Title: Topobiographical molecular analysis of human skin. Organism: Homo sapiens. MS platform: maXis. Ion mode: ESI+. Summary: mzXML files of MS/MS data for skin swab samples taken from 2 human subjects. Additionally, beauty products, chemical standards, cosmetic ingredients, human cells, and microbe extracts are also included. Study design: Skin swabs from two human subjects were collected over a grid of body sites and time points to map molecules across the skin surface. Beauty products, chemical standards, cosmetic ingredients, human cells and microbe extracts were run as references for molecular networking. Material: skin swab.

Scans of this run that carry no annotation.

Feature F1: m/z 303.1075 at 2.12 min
137.0579[999]  122.0339[207]  138.0610[203]  273.1095[81]  258.0850[53]  152.0616[49]  253.0853[47]  177.0901[38]  241.0842[38]  205.0791[37]  221.0462[37]  169.0635[33]  203.9702[33]  174.0553[32]  179.0670[32]  194.0839[32]  207.0426[32]  233.8390[30]

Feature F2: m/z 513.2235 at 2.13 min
365.1335[999]  366.1374[305]  171.0957[135]  495.1481[76]  253.0905[73]  369.0908[71]  367.1440[68]  437.0667[68]  467.0930[68]  244.0539[65]  263.0886[65]  328.0981[65]  128.0404[62]  144.0647[62]  149.0589[62]  435.1071[62]  204.0696[59]  205.0933[59]

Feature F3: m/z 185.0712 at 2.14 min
153.0518[999]  154.0592[592]  125.0579[265]  111.0421[173]  141.0907[154]  97.9677[116]  110.0335[114]  109.0623[102]  141.9571[102]  147.0775[102]  183.0661[97]  167.1019[83]  170.0533[76]  107.0823[71]  139.0347[64]  128.0449[62]  112.0117[57]  121.0607[57]

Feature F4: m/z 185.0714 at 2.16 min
153.0527[999]  154.0591[484]  125.0574[184]  170.0558[144]  141.9563[116]  165.0887[103]  141.0884[79]  139.0397[73]  97.9658[67]  110.0324[65]  183.1002[63]  126.0683[51]  123.0782[49]  125.0880[49]  147.0751[49]  169.0806[47]  125.9813[45]  127.0726[45]

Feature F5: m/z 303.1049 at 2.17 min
137.0567[999]  122.0350[182]  138.0611[179]  230.0843[97]  182.0668[82]  152.0650[79]  185.0811[79]  116.0603[73]  118.0391[73]  128.0607[73]  143.1190[73]  195.1074[73]  223.1232[73]  249.1084[73]  147.0423[70]  255.1316[70]  202.0497[67]  273.1086[67]

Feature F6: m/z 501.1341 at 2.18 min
223.0193[999]  255.0617[922]  178.0943[845]  211.0902[845]  268.0671[845]  281.1425[845]  296.0016[845]  399.6598[845]  169.0169[806]  198.0314[806]  201.0364[806]  203.0704[768]  283.1429[768]  285.1637[768]  499.1068[768]  98.9695[730]  115.0579[730]  129.0999[730]

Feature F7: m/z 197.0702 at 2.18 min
151.0381[999]  108.0193[262]  179.0680[171]  163.0786[166]  135.0756[112]  136.0168[112]  158.9639[108]  159.0642[108]  169.0169[108]  121.1001[104]  163.9761[100]  116.9766[96]  120.0609[96]  121.0476[96]  162.0545[96]  187.0744[96]  139.0760[92]  180.0737[92]

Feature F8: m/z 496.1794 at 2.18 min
185.0783[999]  347.1340[165]  281.0994[151]  153.0515[148]  251.1233[99]  263.0958[81]  150.0777[78]  285.9095[78]  124.0400[75]  184.8648[75]  221.0788[73]  154.0609[70]  186.0823[67]  209.1017[67]  283.0425[67]  127.0390[64]  408.1224[64]  110.0350[61]

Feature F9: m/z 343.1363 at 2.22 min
163.0728[999]  105.0317[303]  164.0765[100]  106.0354[51]  163.0405[40]  232.0488[38]  327.0819[38]  268.0652[36]  221.0108[34]  153.0540[33]  155.0652[33]  162.8984[33]  235.1391[33]  207.1342[32]  299.1038[32]  157.0172[30]  178.0200[30]  327.2526[30]

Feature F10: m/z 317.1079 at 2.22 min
149.0576[999]  209.0780[717]  194.0533[689]  263.0890[606]  197.0782[597]  105.0321[400]  227.0872[391]  281.0996[375]  150.0614[270]  170.0550[268]  251.0859[254]  179.0318[240]  185.0787[185]  210.0821[164]  223.0923[157]  171.0941[150]  177.0895[148]  167.0663[136]

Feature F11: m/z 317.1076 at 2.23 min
149.0576[999]  209.0787[894]  197.0780[785]  194.0553[764]  227.0882[625]  281.1003[500]  263.0883[487]  251.0884[274]  177.0893[253]  185.0779[248]  167.0670[218]  223.0932[184]  105.0315[181]  219.1003[156]  235.0944[156]  150.0618[146]  181.0835[138]  264.0938[127]

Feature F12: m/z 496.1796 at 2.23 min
185.0787[999]  281.1002[404]  227.0887[364]  153.0524[338]  209.0791[200]  125.0578[183]  197.0779[166]  317.1210[152]  347.1292[146]  251.0883[138]  186.0835[128]  133.0462[120]  154.0599[119]  170.0552[108]  453.1361[97]  299.1097[94]  295.0941[61]  183.0564[59]

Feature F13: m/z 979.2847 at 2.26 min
501.1518[999]  185.0789[172]  502.1620[137]  498.1439[94]  301.0546[90]  496.1951[83]  186.0805[67]  427.1071[63]  516.2678[58]  501.0985[56]  841.2960[56]  318.1224[54]  658.1767[54]  141.0571[52]  501.5348[52]  816.1138[52]  227.0904[49]  664.1733[49]

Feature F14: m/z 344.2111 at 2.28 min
163.0732[999]  105.0313[509]  327.1998[224]  164.0756[163]  165.0762[103]  177.1114[82]  133.0838[75]  116.0581[52]  121.0628[52]  175.0719[52]  243.0858[52]  104.9310[50]  152.0398[50]  153.0195[50]  221.1322[50]  207.9103[48]  223.1261[48]  234.1066[48]

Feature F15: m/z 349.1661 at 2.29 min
151.0877[999]  184.0924[927]  112.0811[892]  191.1096[892]  167.0941[856]  186.0804[856]  327.1598[856]  131.0385[784]  251.0954[784]  317.8759[784]  123.1146[749]  132.0967[749]  150.1190[749]  130.9999[713]  193.1351[713]  195.1073[713]  197.0031[713]  149.0564[678]

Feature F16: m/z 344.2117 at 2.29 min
163.0725[999]  105.0325[314]  164.0771[128]  327.2023[90]  106.0323[53]  119.1498[30]  261.0177[30]  177.1120[29]  112.1105[28]  121.0278[28]  245.1515[28]  294.1028[28]  107.0432[27]  133.0860[27]  250.0663[27]  329.1866[27]  243.1106[26]  267.1108[26]

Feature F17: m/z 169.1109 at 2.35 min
152.1052[999]  135.0752[135]  153.1073[106]  128.1061[88]  150.0435[85]  134.0905[82]  151.0333[77]  107.0834[74]  112.0766[74]  113.0852[69]  137.0342[69]  160.0332[69]  111.0416[66]  133.0650[64]  138.0345[64]  151.0119[64]  99.0427[61]  121.0628[58]

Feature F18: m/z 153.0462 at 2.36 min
125.0584[999]  93.0312[297]  110.0353[237]  126.0603[112]  131.0499[103]  125.0942[97]  151.1097[91]  126.0437[87]  132.0213[87]  141.0665[87]  144.0337[87]  110.0988[84]  101.0252[81]  108.9917[81]  111.0701[81]  124.9924[81]  140.0386[81]  151.0412[81]

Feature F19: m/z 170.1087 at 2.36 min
152.1053[999]  153.1108[104]  153.0882[102]  134.0940[85]  151.0724[76]  128.1038[67]  110.0951[54]  132.0761[53]  125.0957[51]  108.0886[50]  95.0842[46]  123.0807[45]  168.0773[37]  132.0213[36]  141.0335[36]  116.0452[35]  140.0577[35]  138.0999[33]

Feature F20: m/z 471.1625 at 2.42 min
243.0891[999]  355.0002[681]  219.0571[613]  208.0738[590]  199.0540[568]  445.0964[568]  281.1357[545]  137.0553[522]  225.0011[522]  279.1958[522]  280.0369[522]  285.1168[522]  299.1157[522]  309.0551[522]  131.1570[500]  155.0652[500]  335.1219[500]  349.1656[500]

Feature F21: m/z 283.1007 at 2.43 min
281.1395[999]  265.1416[852]  210.0891[558]  209.0702[500]  175.0851[455]  219.0968[441]  110.0071[426]  231.0081[426]  249.1442[426]  281.0974[426]  188.1420[411]  95.0824[382]  193.1214[367]  209.1150[367]  136.0771[338]  109.0603[323]  229.1143[323]  237.0506[323]

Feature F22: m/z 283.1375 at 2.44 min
281.1338[999]  265.1392[618]  211.0921[371]  265.1022[361]  243.2292[352]  153.1303[323]  267.1510[314]  135.1104[285]  259.0704[285]  179.0028[276]  181.0622[276]  206.2024[276]  226.0879[266]  128.0607[257]  239.0981[257]  147.0993[247]  209.0759[247]  243.0518[247]

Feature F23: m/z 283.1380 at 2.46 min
281.1321[999]  265.1375[562]  251.0845[306]  151.0706[216]  243.2285[170]  163.1472[153]  194.0674[153]  203.1079[153]  281.0979[153]  217.1236[148]  248.1259[148]  109.1018[142]  125.0947[142]  153.1232[142]  218.0473[142]  229.1414[142]  241.1400[142]  242.0826[142]

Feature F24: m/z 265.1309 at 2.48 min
193.0830[999]  159.0758[402]  147.0776[353]  187.1090[331]  105.0672[315]  175.0732[315]  137.0901[309]  247.1311[288]  189.0538[277]  128.0571[261]  155.1041[261]  159.1177[250]  251.0830[244]  211.1107[239]  217.1183[239]  190.0913[233]  109.0630[228]  111.0419[223]

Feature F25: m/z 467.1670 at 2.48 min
363.1184[999]  338.1859[750]  464.1500[750]  209.1161[694]  374.1393[694]  464.6838[694]  284.1707[638]  263.1613[610]  283.1514[610]  405.1034[610]  133.0994[583]  266.1564[583]  267.0739[583]  281.1324[583]  457.7472[583]  465.2043[583]  170.0627[555]  182.0507[555]

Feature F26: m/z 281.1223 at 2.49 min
265.1335[999]  279.1184[912]  183.0991[789]  227.0723[789]  215.0319[701]  161.1319[561]  243.2283[561]  279.1557[544]  107.0864[508]  109.1017[508]  173.1279[473]  116.9959[456]  123.0771[456]  185.0783[456]  206.1452[456]  179.0080[438]  260.0920[438]  183.0687[421]

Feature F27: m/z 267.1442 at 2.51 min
265.1383[999]  265.0981[785]  249.1062[404]  116.0623[369]  209.1132[369]  229.0706[345]  159.1368[333]  202.1064[321]  250.0631[321]  162.0063[309]  215.0230[309]  223.0429[309]  135.1116[297]  143.0951[297]  193.1378[297]  105.0633[285]  153.0871[285]  121.0628[274]

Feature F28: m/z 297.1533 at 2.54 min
203.0653[999]  257.2441[986]  177.0889[959]  105.0318[693]  295.1493[613]  245.1134[479]  250.0734[466]  139.0220[440]  129.0668[386]  164.0702[386]  165.0930[386]  295.1947[386]  254.0718[373]  263.0727[373]  143.0880[360]  228.0591[346]  151.0730[333]  191.1051[333]

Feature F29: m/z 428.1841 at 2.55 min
184.0728[999]  104.1057[605]  124.9994[422]  415.2478[322]  410.1890[250]  225.1143[183]  177.1093[172]  138.1350[167]  198.0789[155]  254.0656[150]  333.2041[150]  233.1311[144]  211.0035[139]  214.0380[139]  217.0737[133]  297.1966[133]  328.1198[133]  415.0518[133]

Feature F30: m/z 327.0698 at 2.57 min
175.0386[999]  226.1770[711]  285.2738[615]  189.0527[528]  309.0768[495]  205.0450[480]  325.1584[471]  217.0474[415]  147.0429[407]  299.0969[368]  177.0461[320]  123.0416[304]  310.0783[304]  181.0471[280]  325.2009[256]  286.2789[248]  176.0374[224]  194.0813[224]

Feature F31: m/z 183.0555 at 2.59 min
123.0425[999]  155.0685[486]  140.0454[299]  95.0476[129]  181.0510[75]  124.0457[63]  121.0979[49]  153.0517[47]  156.0742[47]  170.0557[44]  97.9669[42]  141.9564[40]  173.0626[39]  97.0284[33]  125.0912[30]  137.0561[29]  154.0616[27]  96.0496[27]

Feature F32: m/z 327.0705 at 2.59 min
175.0362[999]  217.0451[301]  325.1628[220]  147.0432[206]  205.0448[196]  231.0503[182]  163.0378[177]  97.0681[153]  259.0589[139]  284.0702[134]  309.0710[124]  325.1968[124]  170.0835[120]  176.0427[120]  225.1084[120]  229.0450[120]  109.0956[110]  124.0495[110]

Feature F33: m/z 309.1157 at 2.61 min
307.1467[999]  234.0807[706]  307.1145[551]  207.0912[448]  215.0630[413]  223.0964[413]  141.0453[396]  145.0136[396]  279.1331[396]  120.9928[379]  181.0541[379]  284.0300[379]  286.1246[379]  99.0447[362]  125.1325[362]  181.0782[362]  292.1872[362]  293.2203[362]

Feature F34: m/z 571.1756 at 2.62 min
181.0474[999]  343.0989[190]  337.1039[172]  319.1122[111]  365.1348[72]  241.0692[67]  182.0497[65]  199.0617[63]  239.0879[62]  153.0521[58]  325.0863[57]  344.1012[56]  167.0683[55]  257.1335[51]  233.0816[45]  283.0778[45]  251.0891[43]  535.1856[43]

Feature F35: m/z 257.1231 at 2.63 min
111.0808[999]  127.0748[951]  91.0510[761]  141.0618[713]  155.1097[690]  201.0673[690]  192.0728[642]  221.1521[642]  153.0884[594]  187.0771[594]  195.0934[594]  175.1060[571]  238.1146[571]  103.0732[547]  123.1134[547]  125.0924[547]  137.0575[547]  227.1113[547]

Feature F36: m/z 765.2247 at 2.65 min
365.1314[999]  267.1187[791]  249.1098[770]  265.1058[770]  190.0557[645]  733.2654[562]  163.0684[541]  236.0911[541]  109.0623[500]  141.0878[500]  202.0552[500]  225.0815[500]  250.1229[500]  259.0877[500]  301.0511[500]  402.1477[500]  598.2465[500]  119.0695[479]

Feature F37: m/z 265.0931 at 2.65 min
249.1099[999]  207.0979[292]  115.0518[205]  205.0838[166]  189.0894[113]  250.1107[102]  145.0645[87]  187.0717[82]  231.0983[82]  141.0695[80]  131.0482[78]  105.0308[76]  210.1560[76]  131.0827[73]  117.0659[67]  171.0408[63]  217.0818[63]  93.0653[54]

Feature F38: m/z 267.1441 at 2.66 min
249.1100[999]  250.1137[139]  187.0731[83]  115.0521[79]  219.0997[59]  265.1379[54]  129.0668[48]  128.0600[48]  116.0594[47]  141.0684[47]  159.0790[45]  132.0544[31]  145.0610[31]  204.0769[30]  189.0862[27]  103.0534[26]  144.0559[26]  189.0532[26]

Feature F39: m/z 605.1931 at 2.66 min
365.1313[999]  602.2074[901]  249.1118[612]  265.1378[429]  603.2136[345]  267.1185[338]  267.1521[310]  163.0710[260]  337.0992[260]  521.1899[260]  289.0952[246]  366.1293[232]  250.1066[218]  251.1189[218]  248.0770[211]  602.7133[204]  261.1054[197]  443.2347[190]

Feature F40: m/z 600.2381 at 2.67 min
249.1098[999]  267.1206[392]  250.1133[195]  268.1231[134]  251.1244[112]  187.0737[75]  204.0766[75]  159.0781[73]  174.0666[52]  231.0991[50]  219.0959[49]  189.0892[45]  216.0741[41]  188.0788[34]  131.0826[32]  192.0768[31]  217.0840[31]  179.0526[30]

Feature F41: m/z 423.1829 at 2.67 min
249.1111[999]  250.1112[361]  115.0579[250]  169.0841[241]  271.0898[231]  171.0649[222]  171.1326[222]  317.1638[213]  103.0495[203]  123.0418[203]  258.0838[203]  334.0926[203]  344.1091[203]  346.1331[203]  128.0629[194]  164.0433[194]  187.0744[194]  198.1321[194]

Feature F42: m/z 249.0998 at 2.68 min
141.0672[999]  187.0719[867]  115.0520[557]  231.1005[539]  189.0890[511]  128.0602[475]  159.0789[475]  129.0657[456]  116.0593[420]  161.0930[301]  219.0997[301]  204.0746[269]  131.0811[210]  199.0744[210]  188.0776[205]  161.0549[201]  144.0549[192]  170.0784[192]

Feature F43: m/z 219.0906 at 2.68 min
189.0875[999]  105.0307[735]  157.0662[427]  201.0893[383]  141.0689[358]  159.0803[264]  217.0993[245]  174.0649[239]  115.0520[220]  131.0493[220]  145.0632[214]  131.0834[201]  186.0679[201]  117.0694[182]  143.9955[176]  126.0415[163]  175.0731[163]  168.9987[151]

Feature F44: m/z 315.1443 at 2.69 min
149.0571[999]  105.0318[395]  279.1345[319]  177.0873[218]  211.0741[203]  313.1585[106]  150.0635[89]  237.0869[89]  106.0356[76]  305.0971[74]  225.0852[67]  178.0918[64]  213.0879[57]  313.2186[53]  222.0760[50]  117.0691[48]  225.1561[48]  109.0976[46]

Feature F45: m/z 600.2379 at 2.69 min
249.1096[999]  267.1212[481]  250.1135[148]  187.0719[140]  251.1222[104]  231.0956[85]  365.1303[78]  283.1505[75]  159.0783[71]  189.0885[69]  161.0963[63]  405.1954[63]  129.0640[62]  268.1238[58]  252.1298[49]  128.0595[47]  199.0726[47]  203.0642[47]

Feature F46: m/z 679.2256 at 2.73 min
365.1324[999]  337.1024[465]  366.1346[201]  338.1050[136]  367.1424[46]  492.0253[30]  283.1829[27]  339.1045[27]  151.0168[25]  365.1990[25]  389.1174[25]  165.0879[24]  215.0631[24]  241.0782[24]  507.1292[24]  664.3577[24]  163.0710[23]  163.1116[23]

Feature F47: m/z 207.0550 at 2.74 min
175.0368[999]  119.0478[361]  147.0420[313]  192.0389[193]  176.0405[144]  179.0695[73]  148.0459[71]  118.0387[50]  149.0210[49]  120.0509[47]  157.0381[39]  121.0260[31]  151.1104[31]  149.0946[29]  106.0383[29]  193.0446[27]  107.0453[25]  164.0447[25]

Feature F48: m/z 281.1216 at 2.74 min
165.0860[999]  207.0638[706]  107.0514[573]  245.1422[506]  247.1306[506]  207.0940[480]  279.1116[466]  123.0418[453]  219.1466[453]  266.1428[413]  119.0827[386]  161.0562[360]  257.0691[360]  219.0995[346]  141.0901[333]  124.0517[320]  227.1353[320]  252.1251[320]

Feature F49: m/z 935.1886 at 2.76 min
711.1541[999]  299.0410[975]  505.0995[878]  317.0512[835]  281.0302[760]  263.0199[601]  523.1093[519]  487.0912[280]  506.1010[279]  712.1600[255]  219.0276[230]  729.1673[224]  282.0367[196]  237.0412[186]  207.0604[161]  300.0432[148]  318.0538[146]  713.1705[125]

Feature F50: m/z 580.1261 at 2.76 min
225.0732[999]  207.0631[963]  175.0389[417]  403.1738[317]  317.0509[310]  419.1670[301]  281.0324[285]  299.0415[256]  267.1538[236]  208.0659[213]  233.1143[208]  337.1009[197]  523.1055[193]  265.1418[170]  417.1489[154]  401.1542[152]  147.0405[147]  365.1266[147]

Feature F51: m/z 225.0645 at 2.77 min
207.0638[999]  175.0370[432]  208.0663[123]  147.0423[83]  119.0471[65]  192.0407[61]  176.0397[58]  149.0210[40]  121.0270[31]  118.0390[23]  157.0383[22]  105.0316[21]

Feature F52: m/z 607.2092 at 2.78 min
365.1311[999]  337.0996[425]  265.1358[403]  307.1489[365]  263.1230[328]  266.1046[328]  605.3586[291]  405.1903[276]  604.2260[276]  267.1553[246]  291.1194[246]  366.1373[239]  604.3461[239]  323.1422[231]  331.0869[231]  587.3212[224]  132.0990[209]  215.0574[209]

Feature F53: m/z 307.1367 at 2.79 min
181.0508[999]  305.1285[878]  289.1382[802]  201.1107[560]  249.1053[545]  193.0522[484]  231.0594[439]  235.9843[393]  291.1897[393]  219.0182[378]  286.0676[378]  119.0826[363]  153.9901[363]  177.0981[348]  251.1176[348]  121.0301[333]  121.0979[333]  131.0818[333]

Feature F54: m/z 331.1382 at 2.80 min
149.0579[999]  287.1266[364]  105.0315[328]  151.0725[273]  313.1404[199]  255.1019[177]  285.1109[153]  137.0589[144]  253.1215[139]  288.1306[137]  221.0952[132]  166.0766[125]  150.0572[122]  239.0984[105]  314.1386[105]  161.0538[103]  127.0726[98]  286.1174[96]

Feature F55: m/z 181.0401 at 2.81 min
153.0526[999]  171.0646[332]  125.0582[287]  123.0062[227]  138.0294[177]  110.0345[162]  139.0324[162]  154.0547[159]  141.9559[144]  123.0814[135]  147.0834[126]  123.0406[117]  179.1023[117]  97.0615[111]  119.0827[111]  147.0429[108]  137.0935[105]  97.9664[102]

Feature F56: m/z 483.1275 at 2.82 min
181.0479[999]  231.0615[164]  343.0949[111]  182.0508[101]  153.0517[83]  199.0542[68]  325.0871[66]  232.0634[54]  241.0666[50]  203.0693[44]  177.0524[40]  367.1531[38]  125.0206[36]  138.0299[35]  249.0772[35]  283.0870[35]  283.1494[35]  140.0431[31]

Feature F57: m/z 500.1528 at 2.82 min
181.0470[999]  343.0984[412]  182.0491[240]  325.0867[206]  199.0572[170]  239.0852[97]  140.0452[84]  337.1047[72]  153.0545[70]  183.0554[70]  200.0626[68]  231.0625[68]  261.1110[68]  283.1443[64]  123.0374[54]  344.1024[50]  357.1060[50]  353.9071[47]

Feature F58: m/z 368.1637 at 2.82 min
366.1362[999]  236.1357[569]  365.1299[549]  148.0487[269]  149.0589[169]  218.1298[165]  105.0308[142]  313.1790[115]  121.0279[108]  226.0819[104]  136.0507[100]  155.0701[100]  205.1247[96]  366.2037[96]  129.0525[92]  194.0895[88]  273.0805[88]  277.1729[88]

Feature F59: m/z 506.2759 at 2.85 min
453.2492[999]  147.0459[543]  191.0706[392]  454.2531[336]  235.0979[208]  279.1241[204]  103.0188[160]  411.1987[147]  213.1843[116]  455.2497[111]  148.0476[106]  177.1646[96]  145.0665[85]  192.0714[75]  249.1115[68]  189.0906[67]  233.1192[60]  367.1739[55]

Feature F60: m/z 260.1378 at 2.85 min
160.0579[999]  245.1361[974]  172.0585[623]  227.1254[606]  173.0645[478]  189.1087[410]  153.0909[359]  120.0391[299]  171.0991[256]  145.0499[231]  220.1059[231]  133.0490[222]  164.0219[222]  190.0584[213]  163.0710[205]  243.1541[205]  107.0453[197]  122.0734[197]

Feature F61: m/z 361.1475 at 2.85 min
163.0730[999]  105.0311[544]  164.0769[193]  285.1087[157]  106.0345[87]  189.0912[83]  183.0812[68]  317.1364[68]  315.1140[67]  139.1102[63]  210.0621[62]  125.0947[55]  190.0873[53]  331.1411[52]  146.0306[50]  207.1008[50]  345.1404[48]  309.2108[47]

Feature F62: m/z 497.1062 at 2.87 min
181.0479[999]  337.1027[255]  343.0994[238]  325.0930[186]  182.0517[177]  199.0587[147]  153.0530[122]  495.1847[100]  344.1064[75]  138.0263[65]  125.0579[64]  140.0439[57]  345.1169[54]  348.1076[51]  267.1549[47]  494.2772[45]  183.0500[40]  155.0677[38]

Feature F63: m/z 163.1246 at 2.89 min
107.0685[999]  105.0315[471]  101.0939[232]  131.0472[145]  145.0151[124]  108.0725[115]  129.0548[94]  153.0344[81]  119.0609[78]  109.0728[75]  119.0848[75]  145.1250[75]  143.0049[72]  146.1075[72]  102.0450[63]  123.0802[63]  139.9802[63]  103.0496[60]

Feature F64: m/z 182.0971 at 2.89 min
163.1308[999]  107.0686[124]  164.1345[79]  154.0726[54]  131.0369[30]  113.0253[27]  101.0940[27]  145.0144[26]  129.0191[25]  163.0252[24]  111.0107[23]  165.1357[20]

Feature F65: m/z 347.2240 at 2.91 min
185.1128[999]  137.0581[133]  186.1160[119]  163.0728[61]  122.0347[48]  133.0631[34]  295.1282[33]

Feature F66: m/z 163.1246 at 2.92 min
107.0692[999]  105.0317[728]  101.0950[230]  161.0563[121]  142.0625[116]  139.9807[102]  145.0167[92]  160.0738[70]  137.0934[65]  103.0536[63]  115.0707[63]  154.9835[60]  161.0765[60]  89.0559[58]  106.0316[58]  128.0651[58]  143.1023[58]  150.0484[58]

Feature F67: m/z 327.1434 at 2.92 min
163.1305[999]  137.0587[783]  163.0735[714]  107.0683[522]  295.1317[481]  122.0349[360]  325.1941[244]  138.0595[233]  135.0811[192]  94.0396[172]  164.1341[172]  133.0632[168]  296.1320[158]  285.2738[155]  151.0735[144]  121.0635[137]  267.1305[137]  152.0570[134]

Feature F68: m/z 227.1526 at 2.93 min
209.1507[999]  109.0991[627]  127.1098[462]  123.0782[433]  151.1088[385]  191.1411[294]  133.0979[205]  167.1406[193]  173.1292[190]  149.1309[176]  125.0939[172]  169.1210[170]  210.1550[162]  121.0969[142]  95.0843[105]  107.0836[104]  139.1134[94]  105.0695[87]

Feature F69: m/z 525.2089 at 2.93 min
365.1357[999]  267.1540[565]  366.1337[360]  327.1527[335]  295.1302[205]  181.0488[169]  151.0357[159]  163.1314[138]  343.1032[131]  328.1665[120]  137.0595[113]  103.8665[109]  345.1699[106]  363.1336[102]  453.1860[95]  245.1360[92]  247.0354[92]  379.1273[92]

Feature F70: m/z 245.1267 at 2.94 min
171.0998[999]  189.1107[781]  125.0940[756]  227.1257[623]  153.0877[301]  107.0835[272]  172.1045[190]  126.0973[140]  97.1002[123]  190.1099[102]  228.1292[96]  219.0879[90]  133.1008[88]  173.1071[88]  105.0675[69]  143.1047[69]  229.0902[63]  135.0771[61]

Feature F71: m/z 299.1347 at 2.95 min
135.0783[999]  107.0831[404]  129.0526[372]  147.0623[277]  111.0419[248]  177.0886[134]  136.0812[114]  165.0736[98]  91.0527[97]  105.0666[91]  103.0371[84]  105.0331[84]  108.0873[68]  183.1041[64]  119.0837[50]  130.0567[50]  239.2310[39]  167.1070[38]

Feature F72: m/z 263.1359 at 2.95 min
227.1260[999]  245.1361[965]  125.0939[498]  171.0993[454]  189.1085[440]  209.1516[331]  227.1598[178]  228.1291[162]  107.0843[115]  261.1058[107]  191.1411[97]  210.1532[91]  246.1407[84]  135.0793[81]  123.0771[75]  97.1001[68]  143.1035[65]  190.1129[60]

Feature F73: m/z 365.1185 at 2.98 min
236.1383[999]  218.1272[843]  243.0942[333]  149.0536[266]  148.0504[255]  185.1136[244]  191.0630[205]  136.0446[194]  169.0557[161]  137.0972[155]  237.1493[150]  305.1147[150]  218.8319[144]  121.0979[139]  137.0227[133]  162.0621[133]  112.9183[128]  166.0217[128]

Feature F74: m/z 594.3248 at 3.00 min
541.2978[999]  265.1045[826]  235.0973[500]  147.0444[382]  205.0858[345]  103.0178[277]  217.0817[268]  542.3026[250]  401.1608[244]  145.0669[237]  191.0718[234]  167.0642[207]  279.1292[207]  323.1467[170]  119.0137[154]  307.1524[139]  321.1681[130]  104.0165[126]
